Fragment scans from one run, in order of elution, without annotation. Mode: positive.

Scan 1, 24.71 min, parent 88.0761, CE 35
{"mass": [70.066, 88.076],
 "height": [25, 100]}

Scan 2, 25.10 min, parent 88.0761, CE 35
{"mass": [70.066, 88.076],
 "height": [27, 100]}

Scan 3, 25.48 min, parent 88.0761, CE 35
{"mass": [70.066, 88.076],
 "height": [25, 100]}

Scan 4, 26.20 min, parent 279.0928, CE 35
{"mass": [58.952, 149.023, 219.057, 279.093],
 "height": [2, 18, 29, 100]}

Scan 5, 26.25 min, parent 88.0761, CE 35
{"mass": [70.066, 72.998, 74.883, 88.076],
 "height": [27, 2, 1, 100]}

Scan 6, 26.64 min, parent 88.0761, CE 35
{"mass": [70.066, 84.986, 88.076],
 "height": [25, 1, 100]}

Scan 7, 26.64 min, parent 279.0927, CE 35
{"mass": [58.950, 149.024, 219.057, 279.094],
 "height": [3, 16, 33, 100]}

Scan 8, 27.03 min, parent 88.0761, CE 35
{"mass": [70.066, 82.115, 88.076],
 "height": [29, 1, 100]}

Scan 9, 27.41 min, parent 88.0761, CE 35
{"mass": [70.066, 88.076],
 "height": [22, 100]}

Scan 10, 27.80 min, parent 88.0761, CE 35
{"mass": [54.066, 62.985, 70.066, 88.076],
 "height": [1, 1, 25, 100]}

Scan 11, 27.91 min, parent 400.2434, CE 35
{"mass": [193.134, 239.860, 325.749, 387.246],
 "height": [100, 7, 7, 7]}

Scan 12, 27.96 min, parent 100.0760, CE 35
{"mass": [72.045, 82.035, 83.086, 100.076],
 "height": [5, 4, 7, 100]}

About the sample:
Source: Mus musculus
MS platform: Thermo Q Exactive Orbitrap
Preparation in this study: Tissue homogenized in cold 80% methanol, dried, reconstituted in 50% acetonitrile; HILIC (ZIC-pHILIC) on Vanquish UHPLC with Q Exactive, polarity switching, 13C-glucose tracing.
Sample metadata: genotype: wild type; material: placenta; method: HILIC, polarity switching, 13C-glucose tracing; chromatography: HILIC; SeQuant ZIC-HILIC (150 x 2.1mm,5um)
Title: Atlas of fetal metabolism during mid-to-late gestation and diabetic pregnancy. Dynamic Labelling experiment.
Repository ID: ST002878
